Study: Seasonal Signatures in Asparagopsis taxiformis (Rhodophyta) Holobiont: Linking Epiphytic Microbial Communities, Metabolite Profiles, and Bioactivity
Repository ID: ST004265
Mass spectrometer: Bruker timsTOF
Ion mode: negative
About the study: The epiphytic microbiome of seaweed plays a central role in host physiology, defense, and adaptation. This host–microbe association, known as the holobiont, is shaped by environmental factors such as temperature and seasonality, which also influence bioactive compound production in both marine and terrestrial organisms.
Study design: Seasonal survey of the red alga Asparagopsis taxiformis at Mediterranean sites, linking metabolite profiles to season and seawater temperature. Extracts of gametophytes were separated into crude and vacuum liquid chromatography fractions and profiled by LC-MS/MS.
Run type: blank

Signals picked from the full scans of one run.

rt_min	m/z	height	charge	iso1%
0.33	222.9148	1.4e3	-	-
0.56	388.8387	1.5e3	-	-
0.63	328.8806	1.5e3	-	-
0.63	346.8472	1.3e3	-	-
0.66	452.8110	1.4e3	-	-
0.70	424.8146	1.1e3	-	-
0.77	222.9153	1.6e3	-	-
0.78	133.0143	1.4e3	-	-
0.80	216.9289	1.4e3	-	-
0.80	238.9112	1.3e3	-	-
0.84	384.8233	1.4e3	-	-
0.85	195.9062	1.2e3	-	-
0.87	540.7821	1.4e3	-	-
0.89	500.7920	1.2e3	-	-
0.92	296.8950	1.5e3	-	-
0.94	143.9158	1.1e3	-	-
1.18	195.9060	1.2e3	-	-
1.21	296.8957	1.3e3	-	-
1.38	362.8405	1.5e3	-	-
1.42	300.8853	1.2e3	-	-
1.49	522.7729	1.2e3	-	-
1.49	172.9585	1.2e3	-	-
1.52	118.9517	1.4e3	-	-
1.54	376.8606	1.3e3	-	-
1.68	442.8068	1.4e3	-	-
1.73	158.9442	1.2e3	-	-
1.74	144.9757	1.5e3	-	-
1.78	300.8847	1.1e3	-	-
1.97	117.9287	1.5e3	-	-
2.24	442.8071	1.4e3	-	-
2.34	222.9151	1.3e3	-	-
2.43	118.9517	1.2e3	-	-
2.48	400.8684	1.4e3	-	-
2.70	300.8852	1.3e3	-	-
2.76	264.9086	1.4e3	-	-
2.86	400.8686	1.3e3	-	-
3.00	312.9143	1.3e3	-	-
3.48	362.8405	1.3e3	-	-
3.67	300.8663	1.2e3	-	-
3.84	388.8400	1.4e3	-	-
3.87	222.9150	1.5e3	-	-
3.89	340.8588	1.2e3	-	-
3.97	348.8465	1.4e3	-	-
4.16	198.9367	1.3e3	-	-
4.30	346.8503	1.3e3	-	-
4.44	458.8268	1.1e3	-	-
4.51	182.9888	1.4e3	-	-
4.51	144.9653	1.2e3	-	-
4.56	198.9366	1.5e3	-	-
4.57	195.9061	1.2e3	-	-
4.63	452.8128	1.1e3	-	-
4.66	304.9013	1.5e3	-	-
4.73	346.8519	1.3e3	-	-
4.80	458.8274	1.5e3	-	-
4.80	452.8168	1.4e3	-	-
4.95	195.9059	1.4e3	-	-
4.99	328.8849	1.4e3	-	-
5.04	222.9153	1.5e3	-	-
5.04	416.8998	1.5e3	-	-
5.11	246.9426	1.5e3	-	-
5.12	458.8276	1.1e3	-	-
5.21	244.8752	1.2e3	-	-
5.36	407.0162	1.5e3	-	-
5.38	512.9811	1.4e3	-	-
5.42	837.4052	1.5e3	-	-
5.63	562.7996	1.3e3	-	-
5.63	304.9017	1.2e3	-	-
5.75	346.8518	1.3e3	-	-
5.82	158.9440	1.2e3	-	-
5.82	718.7612	1.0e3	-	-
5.94	476.8366	1.4e3	-	-
6.04	195.9061	1.5e3	-	-
6.06	500.8156	1.1e3	-	-
6.08	160.9495	1.4e3	-	-
6.08	142.9961	1.2e3	-	-
6.13	178.9033	1.3e3	-	-
6.16	304.9015	1.4e3	-	-
6.16	450.8320	1.4e3	-	-
6.29	718.7605	1.5e3	-	-
6.29	335.8992	1.2e3	-	-
6.31	178.9035	1.4e3	-	-
6.33	476.8372	1.1e3	-	-
6.37	144.9653	1.5e3	-	-
6.47	540.8183	1.4e3	-	-
6.49	425.8488	1.1e3	-	-
6.54	482.8709	1.2e3	-	-
6.66	580.8119	1.2e3	-	-
6.76	540.8187	1.4e3	-	-
6.78	368.8843	1.5e3	-	-
6.78	718.7611	1.5e3	-	-
6.81	222.9155	1.0e3	-	-
6.85	450.8312	1.4e3	-	-
6.86	556.7972	1.2e3	-	-
6.92	457.1246	1.3e3	-	-
6.95	284.8679	1.2e3	-	-
7.12	580.8131	1.3e3	-	-
7.14	118.9271	1.3e3	-	-
7.17	474.8486	1.3e3	-	-
7.19	195.9063	1.3e3	-	-
7.19	359.2625	1.3e3	-	-
7.23	556.7962	1.2e3	-	-
7.35	375.8694	1.5e3	-	-
7.42	379.1921	1.5e3	-	-
7.44	116.9725	1.5e3	-	-
7.46	824.7231	1.3e3	-	-
7.48	284.8674	1.3e3	-	-
7.51	236.1059	1.4e3	-	-
7.53	394.8525	1.4e3	-	-
7.53	134.8947	1.3e3	-	-
7.53	118.9268	1.2e3	-	-
7.71	288.8885	1.3e3	-	-
7.72	416.8998	1.3e3	-	-
7.72	367.8830	1.2e3	-	-
7.79	248.8953	1.2e3	-	-
7.81	328.8886	1.1e3	-	-
7.83	641.1751	1.2e3	-	-
7.97	261.0597	1.2e3	-	-
8.05	144.9649	1.3e3	-	-
8.05	367.1635	1.1e3	-	-
8.06	270.9427	1.3e3	-	-
8.08	172.9579	1.5e3	-	-
8.12	248.8956	1.4e3	-	-
8.17	261.0598	1.6e3	-	-
8.36	527.1990	1.5e3	-	-
8.36	144.9647	1.2e3	-	-
8.42	345.2831	1.5e3	-	-
8.47	327.2906	1.5e3	-	-
8.47	119.9471	1.4e3	-	-
8.67	489.1949	1.2e3	-	-
8.74	144.9647	1.3e3	-	-
8.79	475.2528	1.4e3	-	-
8.79	365.2186	1.4e3	-	-
8.79	527.1995	1.4e3	-	-
8.84	470.2422	1.4e3	-	-
8.93	523.2166	1.5e3	-	-
8.97	425.1856	1.3e3	-	-
8.97	401.1900	1.3e3	-	-
9.00	411.2587	1.5e3	-	-
9.00	221.1547	1.3e3	-	-
9.07	357.3199	1.5e3	-	-
9.07	487.1936	1.4e3	-	-
9.18	678.2768	1.3e3	-	-
9.18	640.3036	1.2e3	-	-
9.24	476.2750	1.5e3	-	-
9.24	456.2706	1.3e3	-	-
9.26	751.5364	1.5e3	-	-
9.26	457.3470	1.5e3	-	-
9.26	496.2822	1.4e3	-	-
9.29	221.1546	1.3e3	-	-
9.31	688.3142	1.5e3	-	-
9.31	666.3036	1.5e3	-	-
9.35	469.2298	1.4e3	-	-
9.35	345.2831	1.4e3	-	-
9.37	600.5284	1.4e3	-	-
9.37	236.1054	1.4e3	-	-
9.45	612.3309	1.3e3	-	-
9.50	236.9163	1.4e3	-	-
9.52	599.4685	1.2e3	-	-
9.57	282.2805	1.6e3	-	-
9.59	591.4627	1.6e3	-	-
9.59	717.4753	1.1e3	-	-
9.62	729.6258	1.4e3	-	-
9.67	328.2859	1.5e3	-	-
9.82	367.2621	1.3e3	-	-
9.82	597.4731	1.2e3	-	-
9.90	778.5386	1.3e3	-	-
9.93	951.6242	1.2e3	-	-
10.04	837.5693	1.3e3	-	-
10.04	487.2681	1.1e3	-	-
10.10	343.2674	1.2e3	-	-
10.13	571.3265	1.4e3	-	-
10.40	640.3003	1.5e3	-	-
10.44	514.3601	1.1e3	-	-
10.47	678.2768	1.5e3	-	-
10.47	468.2337	1.3e3	-	-
10.47	623.4892	1.1e3	-	-
10.53	531.3725	1.3e3	-	-
10.53	171.1395	1.2e3	-	-
10.53	570.3312	1.1e3	-	-
10.59	345.2830	1.3e3	-	-
10.65	646.5144	1.3e3	-	-
10.69	487.3653	1.1e3	-	-
10.72	433.2630	1.2e3	-	-
10.75	605.4469	1.4e3	-	-
10.75	523.3381	1.2e3	-	-
10.78	477.3870	1.4e3	-	-
10.78	596.3840	1.3e3	-	-
10.81	325.1845	1.4e3	-	-
10.84	671.2966	1.1e3	-	-
10.87	586.3614	1.4e3	-	-
10.87	658.3363	1.4e3	-	-
10.91	601.3549	1.5e3	-	-
10.91	773.6335	1.5e3	-	-
10.91	538.3948	1.4e3	-	-
10.91	297.2438	1.3e3	-	-
10.91	469.2868	1.2e3	-	-
10.91	275.0542	1.2e3	-	-
10.94	555.3099	1.5e3	-	-
10.94	421.4049	1.3e3	-	-
10.94	194.9057	1.2e3	-	-
